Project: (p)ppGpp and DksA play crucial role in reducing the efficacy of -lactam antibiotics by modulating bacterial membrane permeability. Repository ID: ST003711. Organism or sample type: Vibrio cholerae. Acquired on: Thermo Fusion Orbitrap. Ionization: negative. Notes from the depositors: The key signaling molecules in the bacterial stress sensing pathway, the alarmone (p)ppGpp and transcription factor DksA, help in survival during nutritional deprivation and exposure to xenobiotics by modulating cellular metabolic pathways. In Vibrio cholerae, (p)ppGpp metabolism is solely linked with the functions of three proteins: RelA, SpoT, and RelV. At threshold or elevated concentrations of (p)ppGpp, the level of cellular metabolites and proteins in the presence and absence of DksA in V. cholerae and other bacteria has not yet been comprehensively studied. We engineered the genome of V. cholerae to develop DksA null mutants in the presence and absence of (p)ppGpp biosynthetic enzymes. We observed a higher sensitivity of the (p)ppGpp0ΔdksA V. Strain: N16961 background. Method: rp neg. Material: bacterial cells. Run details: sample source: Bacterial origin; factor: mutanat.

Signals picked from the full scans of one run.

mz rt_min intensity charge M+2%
587.837 12.02 9.1e3 - -
406.881 12.02 9.1e3 - -
112.940 12.02 8.5e3 - -
260.916 12.02 8.0e3 - -
447.851 12.02 7.9e3 - -
388.875 12.02 7.8e3 - -
464.856 12.02 6.7e3 - -
432.857 12.02 6.5e3 - -
583.826 12.02 6.2e3 - -
473.853 12.02 6.0e3 - -
354.957 12.02 5.8e3 - -
156.930 12.05 2.3e4 - -
436.877 12.05 2.1e4 - -
243.956 12.05 1.8e4 - -
334.898 12.05 1.5e4 - -
592.838 12.05 1.3e4 - -
249.905 12.05 1.2e4 - -
404.882 12.05 1.2e4 - -
225.927 12.05 1.1e4 - -
453.867 12.05 1.0e4 - -
114.990 12.05 1.0e4 - -
352.912 12.05 9.5e3 - -
256.881 12.05 8.4e3 - -
270.906 12.05 7.2e3 - -
387.877 12.05 6.7e3 - -
609.828 12.05 6.1e3 - -
114.939 12.05 6.0e3 - -
360.858 12.05 5.4e3 - -
294.954 12.07 3.5e4 - -
576.864 12.07 3.3e4 - -
181.917 12.07 2.5e4 - -
157.012 12.07 2.4e4 - -
202.918 12.07 1.7e4 - -
158.928 12.07 1.6e4 - -
167.932 12.07 1.4e4 - -
155.010 12.07 1.3e4 - -
110.943 12.07 1.3e4 - -
593.854 12.07 1.3e4 - -
614.273 12.07 1.3e4 - -
185.911 12.07 1.2e4 - -
515.838 12.07 8.2e3 - -
328.904 12.07 8.0e3 - -
560.886 12.07 6.9e3 - -
441.893 12.07 6.7e3 - -
339.878 12.07 6.3e3 - -
192.889 12.07 5.9e3 - -
316.875 12.07 5.9e3 - -
531.884 12.10 1.9e4 - -
370.887 12.10 1.4e4 - -
276.924 12.10 1.2e4 - -
308.916 12.10 1.2e4 - -
492.899 12.10 1.2e4 - -
311.944 12.10 1.2e4 - -
571.245 12.10 1.1e4 - -
391.897 12.10 1.1e4 - -
392.856 12.10 1.1e4 - -
547.857 12.10 1.0e4 - -
521.855 12.10 9.5e3 - -
94.925 12.10 8.3e3 - -
325.907 12.10 8.2e3 - -
284.925 12.10 8.1e3 - -
634.823 12.10 7.7e3 - -
438.874 12.10 7.2e3 - -
661.842 12.10 7.2e3 - -
541.840 12.10 6.3e3 - -
257.919 12.10 6.2e3 - -
228.903 12.10 5.9e3 - -
537.829 12.10 4.5e3 - -
394.892 12.13 2.9e4 - -
582.881 12.13 2.2e4 - -
462.880 12.13 2.1e4 - -
402.885 12.13 1.7e4 - -
255.922 12.13 1.3e4 - -
411.882 12.13 1.3e4 - -
479.870 12.13 1.2e4 - -
324.869 12.13 9.4e3 - -
379.922 12.13 9.3e3 - -
228.964 12.13 9.2e3 - -
589.842 12.13 6.9e3 - -
386.861 12.13 6.7e3 - -
780.826 12.13 6.5e3 - -
317.952 12.13 6.0e3 - -
656.813 12.13 5.6e3 - -
362.941 12.16 2.8e4 - -
463.896 12.16 2.4e4 - -
374.907 12.16 1.8e4 - -
90.993 12.16 1.6e4 - -
379.931 12.16 1.3e4 - -
412.899 12.16 1.0e4 - -
268.907 12.16 1.0e4 - -
198.932 12.16 9.4e3 - -
322.893 12.16 8.4e3 - -
146.988 12.16 6.9e3 - -
196.947 12.16 6.6e3 - -
640.840 12.16 6.5e3 - -
187.934 12.16 6.0e3 - -
376.904 12.16 5.4e3 - -
146.944 12.16 4.9e3 - -
530.867 12.19 1.7e4 - -
162.940 12.19 1.6e4 - -
91.014 12.19 1.6e4 - -
598.855 12.19 1.4e4 - -
430.929 12.19 9.5e3 - -
396.891 12.19 8.3e3 - -
588.826 12.19 8.2e3 - -
548.874 12.19 6.4e3 - -
146.983 12.19 6.3e3 - -
728.813 12.19 6.1e3 - -
130.957 12.19 4.8e3 - -
323.909 12.22 1.9e4 - -
240.929 12.22 1.4e4 - -
442.894 12.22 1.3e4 - -
384.863 12.22 1.0e4 - -
296.890 12.22 8.9e3 - -
635.261 12.22 7.4e3 - -
145.950 12.22 5.4e3 - -
469.841 12.22 5.2e3 - -
147.970 12.22 5.0e3 - -
365.885 12.22 4.0e3 - -
174.002 12.25 2.5e4 - -
712.839 12.25 9.8e3 - -
520.839 12.25 8.7e3 - -
667.859 12.25 6.2e3 - -
230.900 12.25 5.9e3 - -
104.954 12.28 3.3e4 - -
264.935 12.28 2.1e4 - -
332.922 12.28 2.0e4 - -
504.865 12.28 1.5e4 - -
485.887 12.28 9.0e3 - -
249.964 12.28 7.9e3 - -
401.853 12.28 7.4e3 - -
615.845 12.28 6.8e3 - -
298.888 12.28 6.1e3 - -
91.235 12.28 5.9e3 - -
506.862 12.28 5.8e3 - -
432.866 12.28 4.8e3 - -
447.918 12.28 4.4e3 - -
452.923 12.31 2.9e4 - -
468.897 12.31 1.6e4 - -
400.910 12.31 1.5e4 - -
147.963 12.31 1.3e4 - -
349.912 12.31 1.3e4 - -
599.871 12.31 1.1e4 - -
417.900 12.31 9.7e3 - -
510.882 12.31 8.7e3 - -
604.872 12.31 6.4e3 - -
189.931 12.31 5.9e3 - -
734.830 12.31 4.9e3 - -
572.852 12.34 1.3e4 - -
650.868 12.34 1.0e4 - -
90.995 12.34 9.4e3 - -
390.881 12.34 7.1e3 - -
480.886 12.34 7.0e3 - -
281.925 12.34 6.1e3 - -
254.906 12.34 5.7e3 - -
383.865 12.34 3.2e3 - -
666.842 12.37 7.9e3 - -
239.988 12.37 7.1e3 - -
458.868 12.37 5.9e3 - -
526.856 12.37 5.7e3 - -
621.862 12.37 5.0e3 - -
543.846 12.37 4.9e3 - -
159.007 12.37 4.2e3 - -
402.870 12.37 4.2e3 - -
360.858 12.37 4.1e3 - -
113.000 12.37 3.2e3 - -
536.884 12.40 1.1e4 - -
170.944 12.40 1.0e4 - -
204.957 12.40 1.0e4 - -
91.235 12.40 7.5e3 - -
605.888 12.40 7.2e3 - -
90.773 12.40 7.1e3 - -
244.972 12.40 6.8e3 - -
136.862 12.40 6.7e3 - -
486.903 12.40 5.9e3 - -
166.994 12.40 5.7e3 - -
132.030 12.40 5.2e3 - -
366.902 12.40 3.9e3 - -
401.926 12.43 2.2e4 - -
520.910 12.43 1.7e4 - -
588.898 12.43 1.1e4 - -
553.875 12.43 7.8e3 - -
409.006 12.43 7.1e3 - -
595.859 12.43 4.9e3 - -
385.939 12.43 4.7e3 - -
360.974 12.43 4.3e3 - -
155.071 12.43 3.8e3 - -
154.974 12.46 2.8e4 - -
537.901 12.46 1.1e4 - -
184.950 12.46 7.9e3 - -
172.958 12.46 7.3e3 - -
718.856 12.46 6.3e3 - -
250.965 12.46 2.9e3 - -
91.014 12.49 1.5e4 - -
656.885 12.49 4.2e3 - -
159.986 12.49 3.8e3 - -
280.938 12.52 1.3e4 - -
114.990 12.52 8.1e3 - -
339.883 12.52 7.6e3 - -
364.878 12.52 5.6e3 - -
169.087 12.52 3.5e3 - -
154.996 12.52 2.6e3 - -
469.913 12.55 1.5e4 - -
181.977 12.55 8.0e3 - -
201.932 12.55 7.4e3 - -
126.979 12.55 4.6e3 - -
222.949 12.55 4.1e3 - -
622.120 12.55 4.1e3 - -
455.864 12.55 3.5e3 - -
507.876 12.55 3.1e3 - -
136.863 12.58 1.4e4 - -
177.957 12.58 1.3e4 - -
219.952 12.58 4.9e3 - -
667.859 12.58 4.6e3 - -
199.098 12.58 4.5e3 - -
147.030 12.58 4.4e3 - -
179.035 12.58 4.1e3 - -
388.913 12.58 3.1e3 - -
90.773 12.61 5.2e3 - -
152.925 12.61 4.1e3 - -
76.988 12.61 4.1e3 - -
90.995 12.64 1.0e4 - -
214.953 12.64 5.6e3 - -
330.921 12.64 4.9e3 - -
186.934 12.64 2.5e3 - -
202.961 12.67 5.3e3 - -
566.904 12.67 3.9e3 - -
408.887 12.67 3.6e3 - -
136.983 12.67 3.1e3 - -
90.993 12.70 1.7e4 - -
91.013 12.70 1.2e4 - -
269.212 12.70 4.3e3 - -
135.045 12.70 2.5e3 - -
91.014 12.73 1.6e4 - -
200.063 12.73 3.4e3 - -
181.072 12.73 2.8e3 - -
171.832 12.73 2.7e3 - -
100.933 12.75 3.0e4 - -
192.993 12.75 2.9e4 - -
136.863 12.75 1.6e4 - -
596.166 12.75 1.3e4 - -
426.022 12.75 3.8e3 - -
218.933 12.75 3.4e3 - -
213.915 12.75 3.0e3 - -
101.024 12.78 3.1e4 - -
155.071 12.78 4.0e3 - -
292.958 12.78 3.3e3 - -
217.953 12.78 2.9e3 - -
320.953 12.81 7.3e3 - -
164.998 12.81 6.0e3 - -
143.108 12.81 5.1e3 - -
138.860 12.81 3.3e3 - -
356.920 12.84 7.8e3 - -
325.901 12.84 3.3e3 - -
270.971 12.87 1.7e4 - -
396.907 12.87 3.9e3 - -
159.982 12.87 3.7e3 - -
248.922 12.87 3.0e3 - -
238.937 12.90 6.2e3 - -
318.930 12.90 3.8e3 - -
315.934 12.90 3.3e3 - -
82.972 12.93 3.2e4 - -
90.993 12.93 1.4e4 - -
242.976 12.93 1.2e4 - -
154.928 12.93 2.6e3 - -
278.943 12.96 7.3e3 - -
101.941 12.96 3.4e3 - -
85.029 12.96 3.2e3 - -
298.944 12.96 3.1e3 - -
596.667 12.99 6.6e3 - -
201.889 12.99 5.0e3 - -
203.886 12.99 4.8e3 - -
364.935 12.99 4.3e3 - -
222.950 12.99 3.6e3 - -
386.917 13.02 6.0e3 - -
410.935 13.02 4.8e3 - -
392.930 13.02 4.3e3 - -
163.929 13.02 3.8e3 - -
314.953 13.02 3.7e3 - -
216.877 13.02 3.4e3 - -
306.924 13.02 3.1e3 - -
151.040 13.02 3.0e3 - -
323.928 13.02 3.0e3 - -
91.235 13.05 4.8e3 - -
280.941 13.05 4.6e3 - -
507.876 13.05 4.1e3 - -
111.009 13.05 3.6e3 - -
174.828 13.08 5.7e3 - -
88.988 13.08 4.5e3 - -
606.655 13.08 4.4e3 - -
193.952 13.08 3.3e3 - -
90.995 13.11 1.1e4 - -
149.024 13.11 5.3e3 - -
136.863 13.14 1.1e4 - -
114.990 13.14 7.3e3 - -
482.900 13.14 4.6e3 - -
167.973 13.14 3.9e3 - -
183.066 13.14 3.9e3 - -
209.004 13.14 3.5e3 - -
139.040 13.14 3.2e3 - -
365.889 13.14 3.0e3 - -
442.913 13.14 2.9e3 - -
91.014 13.17 1.6e4 - -
334.940 13.17 5.1e3 - -
354.945 13.17 4.7e3 - -
124.040 13.17 4.7e3 - -
146.988 13.17 4.0e3 - -
480.886 13.17 2.8e3 - -
486.903 13.17 2.7e3 - -
204.993 13.20 4.2e3 - -
286.919 13.20 4.0e3 - -
141.019 13.20 4.0e3 - -
269.212 13.20 3.8e3 - -
208.942 13.20 3.2e3 - -
475.838 13.20 2.5e3 - -
190.978 13.20 2.3e3 - -
91.014 13.23 1.2e4 - -
174.829 13.23 5.5e3 - -
288.937 13.23 4.0e3 - -
338.916 13.23 4.0e3 - -
232.945 13.23 4.0e3 - -
435.857 13.23 3.2e3 - -
317.952 13.23 2.8e3 - -
91.235 13.26 5.9e3 - -
200.965 13.26 4.8e3 - -
525.128 13.26 4.4e3 - -
162.893 13.26 4.2e3 - -
440.912 13.26 3.2e3 - -
479.870 13.26 2.9e3 - -
101.024 13.29 3.6e4 - -
197.890 13.29 2.6e4 - -
146.923 13.29 2.6e4 - -
102.949 13.29 2.3e4 - -
170.871 13.29 2.2e4 - -
216.877 13.29 1.9e4 - -
188.933 13.29 1.5e4 - -
411.881 13.29 1.4e4 - -
163.929 13.29 1.3e4 - -
224.909 13.29 1.3e4 - -
343.894 13.29 1.1e4 - -
143.865 13.29 7.8e3 - -
128.878 13.29 6.5e3 - -
189.931 13.29 6.3e3 - -
160.844 13.29 6.2e3 - -
248.887 13.29 5.8e3 - -
179.035 13.29 4.7e3 - -
185.118 13.29 4.1e3 - -
240.903 13.29 3.9e3 - -
138.860 13.29 3.8e3 - -
330.899 13.29 3.0e3 - -
134.047 13.32 3.2e4 - -
383.052 13.32 4.5e3 - -
367.907 13.32 4.3e3 - -
222.985 13.32 3.4e3 - -
344.911 13.32 3.3e3 - -
283.264 13.32 3.2e3 - -
406.903 13.35 5.0e3 - -
186.934 13.35 3.7e3 - -
162.940 13.35 3.4e3 - -
112.004 13.35 2.9e3 - -
196.944 13.38 1.6e4 - -
195.811 13.38 1.2e4 - -
511.853 13.38 4.1e3 - -
91.014 13.41 1.5e4 - -
94.995 13.44 4.6e3 - -
227.967 13.44 3.4e3 - -
126.031 13.44 3.3e3 - -
343.906 13.44 2.7e3 - -
348.928 13.47 4.4e3 - -
606.655 13.50 4.1e3 - -
403.556 13.50 4.1e3 - -
174.829 13.50 3.8e3 - -
212.929 13.50 3.2e3 - -
280.941 13.50 3.2e3 - -
436.878 13.50 3.0e3 - -
219.952 13.50 2.7e3 - -
112.971 13.50 2.7e3 - -
315.878 13.50 2.4e3 - -
214.953 13.53 4.1e3 - -
338.916 13.53 4.0e3 - -
118.931 13.53 3.4e3 - -
92.010 13.53 2.7e3 - -
208.937 13.56 8.8e3 - -
361.872 13.56 3.4e3 - -
166.833 13.56 3.1e3 - -
254.927 13.56 2.7e3 - -
339.993 13.56 2.5e3 - -
194.856 13.56 2.1e3 - -
194.989 13.59 4.5e3 - -
174.829 13.59 3.3e3 - -
109.041 13.59 2.9e3 - -
306.924 13.59 2.8e3 - -
650.869 13.59 2.8e3 - -
396.907 13.59 2.5e3 - -
456.879 13.62 4.1e3 - -
220.845 13.62 3.3e3 - -
116.035 13.67 2.9e4 - -
159.986 13.67 3.9e3 - -
377.005 13.70 3.4e3 - -
262.912 13.70 3.3e3 - -
140.035 13.73 3.4e3 - -
372.902 13.73 3.1e3 - -
266.851 13.73 2.7e3 - -
102.028 13.76 3.4e3 - -
561.540 13.79 6.3e3 - -
392.930 13.79 3.4e3 - -
492.806 13.79 2.5e3 - -
159.982 13.82 3.1e3 - -
250.145 13.85 3.5e3 - -
156.030 13.85 3.2e3 - -
